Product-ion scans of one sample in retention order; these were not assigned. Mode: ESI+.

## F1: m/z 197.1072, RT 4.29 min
70.026|0.424 / 72.042|0.150 / 98.027|0.442 / 100.041|0.087 / 124.083|0.470 / 141.110|0.104 / 153.041|0.233 / 154.047|1.000
169.110|0.326 / 197.107|0.432

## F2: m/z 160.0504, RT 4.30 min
83.978|0.103 / 92.986|0.202 / 115.023|0.346 / 117.027|0.120 / 130.036|1.000 / 130.973|0.109 / 131.039|0.125 / 132.051|0.129
143.046|0.309 / 160.051|0.428

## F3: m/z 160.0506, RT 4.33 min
92.986|0.256 / 115.024|0.230 / 117.026|0.100 / 130.036|1.000 / 131.042|0.110 / 132.051|0.385 / 142.036|0.130 / 143.045|0.302
148.984|0.087 / 160.051|0.393

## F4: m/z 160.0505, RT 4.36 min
82.944|0.084 / 92.986|0.399 / 115.023|0.141 / 117.027|0.209 / 130.036|1.000 / 132.053|0.259 / 142.038|0.151 / 143.046|0.326
158.035|0.093 / 160.050|0.244

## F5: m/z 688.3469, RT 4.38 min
183.126|0.529 / 184.131|0.101 / 211.124|0.569 / 212.126|0.107 / 268.055|0.325 / 326.196|0.159 / 335.138|1.000 / 336.139|0.117
363.134|0.485 / 460.194|0.169

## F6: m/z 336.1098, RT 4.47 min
121.074|0.083 / 130.972|0.213 / 137.031|0.055 / 148.985|0.199 / 166.998|0.057 / 308.077|0.073 / 336.109|1.000

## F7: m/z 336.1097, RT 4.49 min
130.976|0.085 / 148.986|0.102 / 308.073|0.059 / 336.110|1.000

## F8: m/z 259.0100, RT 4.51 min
74.891|0.036 / 86.939|0.036 / 98.941|0.082 / 112.960|0.123 / 130.973|1.000 / 148.985|0.525 / 166.955|0.040 / 166.998|0.302
184.964|0.048

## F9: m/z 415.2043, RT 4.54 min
91.019|0.033 / 107.053|0.116 / 119.055|1.000 / 120.057|0.078 / 135.051|0.118

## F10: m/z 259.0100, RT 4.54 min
86.940|0.047 / 98.943|0.107 / 100.957|0.042 / 112.960|0.151 / 130.973|1.000 / 136.047|0.048 / 148.985|0.663 / 166.953|0.064
166.997|0.220 / 223.032|0.055

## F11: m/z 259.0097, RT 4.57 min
86.940|0.053 / 98.942|0.135 / 100.960|0.089 / 112.961|0.093 / 130.973|1.000 / 148.986|0.663 / 166.953|0.090 / 166.998|0.361
184.966|0.080 / 223.032|0.056

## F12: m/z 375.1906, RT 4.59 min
148.985|0.072 / 179.030|0.081 / 211.060|0.188 / 302.119|0.073 / 319.124|0.127 / 343.162|0.476 / 344.165|0.116 / 358.187|0.923
359.190|0.233 / 375.190|1.000

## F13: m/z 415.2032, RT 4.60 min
91.019|0.040 / 107.052|0.088 / 119.055|1.000 / 120.058|0.149 / 130.973|0.067 / 133.037|0.051 / 135.053|0.135 / 148.986|0.050

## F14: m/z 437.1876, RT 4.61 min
130.976|0.033 / 148.985|0.090 / 150.980|0.050 / 166.995|0.065 / 187.004|0.033 / 303.107|0.050 / 397.173|0.237 / 398.178|0.037
415.181|0.079 / 437.188|1.000

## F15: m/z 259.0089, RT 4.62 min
86.939|0.035 / 98.941|0.105 / 100.957|0.037 / 112.960|0.113 / 116.957|0.038 / 130.972|1.000 / 148.985|0.678 / 166.955|0.084
166.999|0.278 / 184.966|0.060

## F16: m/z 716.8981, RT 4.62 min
86.061|0.227 / 129.073|0.354 / 176.014|0.626 / 201.105|0.292 / 219.061|0.200 / 229.099|0.168 / 247.057|1.000 / 300.143|0.169
318.101|0.366 / 433.133|0.388

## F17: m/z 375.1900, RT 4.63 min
130.972|0.159 / 148.984|0.125 / 179.029|0.103 / 211.060|0.188 / 319.128|0.114 / 343.161|0.581 / 344.162|0.126 / 358.186|0.951
359.190|0.174 / 375.189|1.000

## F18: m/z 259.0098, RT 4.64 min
74.894|0.044 / 98.941|0.076 / 100.958|0.078 / 112.960|0.148 / 116.955|0.030 / 130.973|1.000 / 136.988|0.050 / 148.985|0.819
166.953|0.061 / 166.998|0.248

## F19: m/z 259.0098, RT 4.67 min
98.941|0.149 / 100.957|0.049 / 112.959|0.120 / 118.971|0.064 / 130.972|1.000 / 148.986|0.794 / 166.954|0.090 / 166.998|0.207
184.964|0.069 / 223.028|0.050

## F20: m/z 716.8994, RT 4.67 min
86.062|0.321 / 129.072|0.153 / 176.014|0.562 / 201.101|0.419 / 229.100|0.256 / 247.058|1.000 / 284.147|0.213 / 318.101|0.265
369.135|0.128 / 433.131|0.412

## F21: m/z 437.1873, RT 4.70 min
130.971|0.115 / 140.041|0.035 / 148.990|0.045 / 166.995|0.034 / 187.005|0.032 / 303.106|0.102 / 304.113|0.040 / 437.188|1.000

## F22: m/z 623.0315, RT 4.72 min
331.942|0.111 / 393.963|0.245 / 413.970|0.137 / 415.966|0.133 / 455.983|0.190 / 475.990|0.231 / 477.984|0.406 / 540.003|1.000
558.015|0.335 / 623.031|0.864

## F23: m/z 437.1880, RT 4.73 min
130.973|0.089 / 148.987|0.040 / 167.001|0.079 / 223.039|0.042 / 303.107|0.147 / 304.111|0.040 / 437.186|1.000

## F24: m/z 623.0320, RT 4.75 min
331.942|0.142 / 393.963|0.254 / 413.970|0.165 / 415.966|0.127 / 455.981|0.215 / 475.990|0.236 / 477.985|0.363 / 540.004|1.000
558.015|0.320 / 623.031|0.974

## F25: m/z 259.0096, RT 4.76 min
82.947|0.045 / 98.941|0.077 / 112.960|0.134 / 118.973|0.042 / 130.973|1.000 / 148.985|0.644 / 166.954|0.048 / 166.998|0.297
184.966|0.059 / 223.026|0.076

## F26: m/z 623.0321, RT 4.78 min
331.942|0.131 / 393.963|0.225 / 413.969|0.151 / 415.965|0.130 / 455.982|0.182 / 475.989|0.222 / 477.985|0.377 / 540.003|1.000
558.015|0.282 / 623.031|0.852

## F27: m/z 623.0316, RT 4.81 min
331.943|0.137 / 393.964|0.240 / 413.970|0.144 / 415.966|0.130 / 455.982|0.220 / 475.990|0.234 / 477.985|0.402 / 540.004|1.000
558.015|0.346 / 623.032|0.865

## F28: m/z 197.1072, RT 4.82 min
70.026|0.303 / 72.042|0.312 / 98.028|0.354 / 124.082|0.524 / 141.112|0.165 / 153.039|0.255 / 154.048|1.000 / 155.050|0.136
169.110|0.457 / 197.107|0.345

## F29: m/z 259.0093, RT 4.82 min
98.942|0.060 / 112.959|0.104 / 116.956|0.040 / 130.973|1.000 / 148.985|0.781 / 166.957|0.059 / 166.998|0.188 / 184.966|0.098
186.962|0.035 / 223.024|0.044

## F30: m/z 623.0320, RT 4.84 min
331.943|0.110 / 393.963|0.218 / 413.970|0.149 / 415.965|0.112 / 455.981|0.203 / 475.990|0.207 / 477.985|0.358 / 540.004|1.000
558.015|0.319 / 623.032|0.969

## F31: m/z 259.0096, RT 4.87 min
98.942|0.059 / 112.958|0.098 / 130.973|1.000 / 136.047|0.054 / 148.985|0.673 / 166.952|0.056 / 166.999|0.328 / 184.965|0.075

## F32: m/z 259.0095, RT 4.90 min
98.941|0.044 / 112.959|0.104 / 130.973|1.000 / 131.977|0.038 / 136.045|0.044 / 148.986|0.728 / 166.954|0.080 / 166.998|0.205
184.965|0.074 / 185.011|0.040

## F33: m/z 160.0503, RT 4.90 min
92.985|0.123 / 98.987|0.059 / 115.024|0.183 / 117.026|0.197 / 128.017|0.068 / 130.036|1.000 / 131.041|0.159 / 132.050|0.177
143.047|0.237 / 160.050|0.256

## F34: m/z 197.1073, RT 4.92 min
70.026|0.363 / 72.041|0.140 / 98.026|0.465 / 100.042|0.105 / 124.082|0.330 / 141.109|0.081 / 153.041|0.143 / 154.047|1.000
169.110|0.232 / 197.107|0.265

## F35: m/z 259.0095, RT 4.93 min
98.945|0.061 / 112.960|0.152 / 130.973|1.000 / 148.986|0.878 / 149.991|0.067 / 166.954|0.094 / 166.998|0.418 / 184.964|0.082
197.105|0.055 / 202.976|0.045

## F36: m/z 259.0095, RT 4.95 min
98.943|0.074 / 100.959|0.041 / 112.961|0.075 / 130.973|1.000 / 148.986|0.655 / 150.990|0.048 / 166.953|0.127 / 166.997|0.321
168.949|0.067 / 184.968|0.060

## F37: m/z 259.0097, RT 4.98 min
98.941|0.077 / 107.018|0.051 / 112.959|0.122 / 130.973|1.000 / 148.985|0.669 / 150.995|0.043 / 166.955|0.067 / 166.998|0.344
184.967|0.069

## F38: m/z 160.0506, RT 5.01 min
92.986|0.101 / 115.025|0.147 / 117.025|0.076 / 130.036|1.000 / 131.041|0.118 / 132.052|0.203 / 142.035|0.069 / 143.044|0.186
148.984|0.070 / 160.050|0.353

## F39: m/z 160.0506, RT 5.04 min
92.985|0.046 / 115.022|0.123 / 117.028|0.173 / 130.036|1.000 / 131.041|0.205 / 132.052|0.143 / 142.037|0.054 / 143.045|0.265
144.047|0.053 / 160.051|0.244

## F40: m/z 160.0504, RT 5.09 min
92.985|0.063 / 103.020|0.055 / 105.038|0.084 / 115.023|0.244 / 117.026|0.253 / 130.036|1.000 / 131.044|0.097 / 132.052|0.176
143.044|0.228 / 160.050|0.452

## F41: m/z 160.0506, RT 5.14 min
92.985|0.059 / 115.023|0.340 / 116.024|0.063 / 117.028|0.079 / 130.036|1.000 / 131.043|0.083 / 132.053|0.302 / 142.037|0.097
143.046|0.291 / 160.050|0.363

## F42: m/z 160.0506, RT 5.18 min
82.942|0.081 / 92.987|0.104 / 115.024|0.176 / 117.027|0.125 / 130.035|1.000 / 130.972|0.057 / 131.042|0.066 / 132.053|0.235
143.046|0.271 / 160.050|0.268

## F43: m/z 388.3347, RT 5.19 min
70.026|0.038 / 88.039|0.085 / 114.061|0.067 / 132.073|0.708 / 148.985|0.081 / 150.086|0.041 / 283.250|1.000 / 284.254|0.227
285.254|0.067 / 388.336|0.216

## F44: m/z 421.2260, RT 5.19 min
130.972|0.535 / 146.955|0.540 / 148.987|0.627 / 166.997|0.239 / 203.023|0.123 / 211.122|0.100 / 221.035|0.212 / 321.133|0.772
419.178|1.000 / 421.226|0.802

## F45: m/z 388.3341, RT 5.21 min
88.040|0.052 / 114.060|0.108 / 132.073|0.765 / 133.078|0.061 / 150.085|0.060 / 283.249|1.000 / 284.252|0.164 / 388.335|0.129

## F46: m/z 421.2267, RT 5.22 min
98.942|0.259 / 130.972|0.946 / 146.955|0.420 / 148.986|1.000 / 166.999|0.572 / 221.037|0.211 / 321.132|0.518 / 419.173|0.655
419.270|0.237 / 421.224|0.789

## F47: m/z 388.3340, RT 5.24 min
88.039|0.049 / 114.060|0.120 / 130.973|0.052 / 132.074|0.561 / 133.077|0.043 / 148.991|0.049 / 150.086|0.058 / 283.250|1.000
284.252|0.179 / 388.333|0.143

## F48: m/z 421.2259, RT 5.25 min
98.941|0.164 / 130.973|1.000 / 148.986|0.602 / 166.998|0.251 / 321.133|0.338 / 322.132|0.158 / 362.256|0.165 / 393.966|0.181
413.968|0.150 / 421.223|0.352

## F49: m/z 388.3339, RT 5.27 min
88.039|0.062 / 114.061|0.078 / 132.073|0.577 / 133.076|0.063 / 150.085|0.067 / 207.010|0.047 / 225.021|0.077 / 283.249|1.000
284.253|0.164 / 388.336|0.173

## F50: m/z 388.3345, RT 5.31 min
132.074|0.081 / 207.011|0.153 / 223.046|0.245 / 225.024|1.000 / 226.025|0.231 / 227.022|0.090 / 281.035|0.127 / 283.250|0.263
299.048|0.157 / 300.047|0.079

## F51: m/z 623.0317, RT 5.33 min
331.943|0.128 / 393.963|0.213 / 413.971|0.155 / 415.966|0.127 / 455.983|0.199 / 475.989|0.230 / 477.985|0.413 / 540.004|1.000
558.015|0.327 / 623.031|0.953

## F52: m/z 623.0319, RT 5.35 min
331.943|0.106 / 393.962|0.194 / 413.970|0.129 / 415.967|0.141 / 455.982|0.178 / 475.989|0.234 / 477.985|0.362 / 540.004|0.973
558.015|0.350 / 623.032|1.000

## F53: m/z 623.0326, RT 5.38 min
331.943|0.136 / 393.963|0.245 / 413.970|0.154 / 415.965|0.134 / 455.982|0.211 / 475.990|0.242 / 477.985|0.364 / 540.004|1.000
558.014|0.341 / 623.031|0.794

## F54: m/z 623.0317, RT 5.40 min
331.942|0.136 / 393.962|0.225 / 413.970|0.141 / 415.966|0.142 / 455.983|0.204 / 475.989|0.249 / 477.984|0.387 / 540.004|1.000
558.015|0.319 / 623.032|0.905

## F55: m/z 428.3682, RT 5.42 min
309.267|1.000 / 310.270|0.332 / 428.369|0.116

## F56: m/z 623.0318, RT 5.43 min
331.943|0.124 / 393.963|0.230 / 413.970|0.156 / 415.965|0.138 / 455.982|0.212 / 475.989|0.220 / 477.985|0.376 / 540.004|1.000
558.016|0.338 / 623.031|0.880

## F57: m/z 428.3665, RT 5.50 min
84.044|0.040 / 95.052|0.043 / 309.267|1.000 / 310.269|0.245 / 428.365|0.116

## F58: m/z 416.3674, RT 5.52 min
283.249|0.521 / 284.252|0.111 / 297.265|1.000 / 298.269|0.241 / 299.272|0.039 / 416.368|0.095

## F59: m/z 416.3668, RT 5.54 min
283.249|0.719 / 284.252|0.138 / 297.265|1.000 / 298.268|0.256 / 416.365|0.113

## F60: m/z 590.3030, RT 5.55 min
130.971|0.031 / 244.069|0.055 / 311.282|1.000 / 312.286|0.355 / 313.288|0.041 / 510.339|0.079 / 547.284|0.046

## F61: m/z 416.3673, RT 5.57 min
119.055|0.032 / 283.249|0.835 / 284.252|0.209 / 297.266|1.000 / 298.270|0.224 / 416.367|0.073

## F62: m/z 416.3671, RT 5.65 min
88.040|0.053 / 114.060|0.108 / 132.073|0.827 / 133.077|0.078 / 150.087|0.077 / 283.250|0.051 / 311.282|1.000 / 312.285|0.287
416.365|0.252

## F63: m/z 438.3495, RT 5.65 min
114.061|0.031 / 132.073|0.663 / 133.076|0.042 / 438.349|1.000

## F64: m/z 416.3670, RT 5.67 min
88.040|0.059 / 114.060|0.089 / 132.073|0.706 / 133.077|0.043 / 150.086|0.068 / 311.282|1.000 / 312.285|0.201 / 416.367|0.192

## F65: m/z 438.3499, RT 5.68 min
114.059|0.044 / 132.073|0.601 / 133.077|0.032 / 309.263|0.038 / 323.284|0.030 / 438.349|1.000

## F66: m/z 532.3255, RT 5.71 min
102.059|0.094 / 142.055|0.060 / 311.282|1.000 / 312.285|0.256 / 363.164|0.073 / 408.333|0.099 / 532.326|0.245

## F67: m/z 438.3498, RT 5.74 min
84.047|0.029 / 132.074|0.551 / 133.086|0.043 / 301.103|0.032 / 309.273|0.044 / 438.350|1.000

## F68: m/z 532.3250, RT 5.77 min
102.059|0.091 / 311.284|1.000 / 312.284|0.427

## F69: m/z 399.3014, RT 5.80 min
217.089|0.053 / 283.253|0.084 / 311.282|0.155 / 340.345|0.057 / 399.300|1.000

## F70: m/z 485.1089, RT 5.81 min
485.109|1.000

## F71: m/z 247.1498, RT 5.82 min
83.024|0.068 / 98.028|0.092 / 120.050|0.314 / 124.057|1.000 / 125.062|0.081 / 148.059|0.176 / 153.041|0.055 / 154.046|0.292
165.092|0.087

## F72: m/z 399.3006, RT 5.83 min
283.255|0.095 / 311.283|1.000 / 312.288|0.128 / 399.300|0.734

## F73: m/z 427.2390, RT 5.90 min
311.282|1.000 / 312.285|0.140 / 315.106|0.060 / 427.237|0.110

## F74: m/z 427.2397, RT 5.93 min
146.090|0.034 / 188.992|0.052 / 301.130|0.039 / 311.283|1.000 / 312.286|0.207 / 315.106|0.084 / 316.114|0.033 / 427.236|0.152

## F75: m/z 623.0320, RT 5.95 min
331.943|0.165 / 393.964|0.241 / 413.971|0.140 / 415.965|0.145 / 455.983|0.201 / 475.990|0.233 / 477.985|0.380 / 540.004|1.000
558.015|0.324 / 623.032|0.803

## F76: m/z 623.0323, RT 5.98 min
331.943|0.123 / 393.963|0.221 / 413.968|0.151 / 415.965|0.144 / 455.982|0.182 / 475.989|0.210 / 477.985|0.372 / 540.004|1.000
558.015|0.320 / 623.032|0.866

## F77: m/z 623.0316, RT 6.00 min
331.943|0.128 / 393.962|0.208 / 413.969|0.154 / 415.966|0.126 / 455.982|0.212 / 475.987|0.214 / 477.985|0.385 / 540.004|1.000
558.015|0.328 / 623.032|0.969

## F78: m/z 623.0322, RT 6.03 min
331.942|0.133 / 393.962|0.195 / 413.970|0.115 / 415.964|0.127 / 455.983|0.205 / 475.988|0.201 / 477.985|0.372 / 540.004|1.000
558.015|0.283 / 623.032|0.930

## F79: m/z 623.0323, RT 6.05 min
331.943|0.111 / 393.962|0.267 / 413.971|0.159 / 415.965|0.143 / 455.982|0.206 / 475.991|0.248 / 477.986|0.406 / 540.004|1.000
558.015|0.308 / 623.032|0.894

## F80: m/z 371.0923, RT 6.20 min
73.009|0.246 / 266.985|0.270 / 267.983|0.124 / 268.964|0.319 / 283.017|0.174 / 284.996|1.000 / 285.996|0.198 / 299.049|0.265
300.048|0.139 / 303.007|0.212

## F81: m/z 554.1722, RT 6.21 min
223.045|1.000 / 224.046|0.222 / 225.024|0.726 / 281.038|0.242 / 284.995|0.483 / 299.048|0.714 / 300.049|0.204 / 355.061|0.943
356.060|0.294 / 357.058|0.260

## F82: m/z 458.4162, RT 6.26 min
339.316|1.000 / 340.319|0.304 / 458.416|0.106

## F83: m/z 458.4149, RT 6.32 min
325.298|0.040 / 339.316|1.000 / 340.322|0.277 / 458.413|0.149

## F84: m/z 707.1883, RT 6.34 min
123.087|0.028 / 313.260|0.024 / 537.484|0.102 / 559.141|0.030 / 645.018|0.030 / 707.188|1.000

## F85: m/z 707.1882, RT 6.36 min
311.283|0.028 / 381.296|0.034 / 537.489|0.072 / 538.494|0.039 / 707.189|1.000

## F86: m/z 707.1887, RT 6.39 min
115.052|0.041 / 424.353|0.041 / 537.487|0.129 / 705.511|0.108 / 707.189|1.000

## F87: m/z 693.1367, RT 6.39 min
309.265|0.064 / 311.281|0.675 / 312.287|0.073 / 523.468|0.229 / 675.127|0.423 / 676.123|0.309 / 677.121|0.196 / 678.123|0.077
679.117|0.049 / 693.136|1.000

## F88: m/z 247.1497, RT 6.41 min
70.028|0.052 / 107.028|0.053 / 120.050|0.095 / 124.057|1.000 / 125.060|0.057 / 148.060|0.206 / 154.048|0.128 / 165.090|0.117

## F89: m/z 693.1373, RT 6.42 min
309.263|0.061 / 311.282|0.930 / 312.288|0.272 / 523.467|0.235 / 524.469|0.056 / 675.124|0.381 / 676.127|0.266 / 677.125|0.234
678.121|0.066 / 693.135|1.000

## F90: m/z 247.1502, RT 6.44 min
98.027|0.042 / 103.024|0.075 / 107.028|0.091 / 120.051|0.133 / 124.057|1.000 / 148.061|0.233 / 149.057|0.054 / 154.046|0.103
165.090|0.059 / 189.093|0.040

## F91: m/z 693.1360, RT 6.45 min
309.268|0.082 / 311.282|1.000 / 312.285|0.203 / 523.466|0.167 / 524.471|0.090 / 675.122|0.246 / 676.126|0.103 / 677.132|0.115
678.121|0.049 / 693.138|0.345

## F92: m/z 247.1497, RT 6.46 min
83.023|0.056 / 98.027|0.115 / 107.026|0.090 / 120.048|0.121 / 124.057|1.000 / 125.060|0.097 / 148.060|0.384 / 153.038|0.055
154.047|0.156 / 165.090|0.109

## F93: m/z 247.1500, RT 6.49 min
83.024|0.049 / 98.026|0.048 / 107.028|0.044 / 120.051|0.109 / 124.057|1.000 / 125.060|0.041 / 148.061|0.214 / 154.048|0.075
165.089|0.056

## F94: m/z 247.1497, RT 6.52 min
83.024|0.038 / 107.028|0.133 / 120.049|0.105 / 124.057|1.000 / 148.060|0.227 / 154.048|0.175 / 165.090|0.090 / 189.091|0.030

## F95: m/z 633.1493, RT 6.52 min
194.983|0.016 / 223.043|0.017 / 224.045|0.019 / 286.991|0.018 / 299.048|0.042 / 301.044|0.055 / 355.057|0.023 / 356.062|0.028
357.060|0.046 / 633.150|1.000

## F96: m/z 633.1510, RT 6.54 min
223.044|0.039 / 225.026|0.025 / 284.997|0.030 / 286.994|0.025 / 299.046|0.030 / 301.047|0.026 / 355.062|0.034 / 356.063|0.035
357.057|0.080 / 633.150|1.000

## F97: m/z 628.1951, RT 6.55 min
223.044|0.474 / 225.024|0.196 / 284.995|0.407 / 299.049|0.532 / 300.050|0.166 / 355.060|1.000 / 356.060|0.416 / 357.058|0.166
359.018|0.256 / 371.092|0.135

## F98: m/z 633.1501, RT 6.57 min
223.044|0.035 / 284.996|0.036 / 286.994|0.033 / 299.047|0.048 / 301.045|0.033 / 355.060|0.054 / 356.061|0.043 / 357.058|0.099
361.019|0.032 / 633.150|1.000

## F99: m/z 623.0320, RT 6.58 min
331.943|0.130 / 393.962|0.221 / 413.969|0.146 / 415.965|0.124 / 455.981|0.192 / 475.989|0.203 / 477.984|0.370 / 540.004|1.000
558.015|0.344 / 623.031|0.992

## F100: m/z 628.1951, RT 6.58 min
223.045|0.565 / 225.025|0.283 / 284.995|0.419 / 299.049|0.532 / 300.050|0.172 / 355.059|1.000 / 356.060|0.403 / 357.058|0.237
359.020|0.260 / 371.091|0.208

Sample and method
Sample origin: Staphylococcus sp.
Acquired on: impact HD
Setting: human skin isolate
Extract: SPE HLB, 100% MeOH elution
Material: culture extract of skin isolate
Medium: TSB
Data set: Human Skin Microbiome Isolates
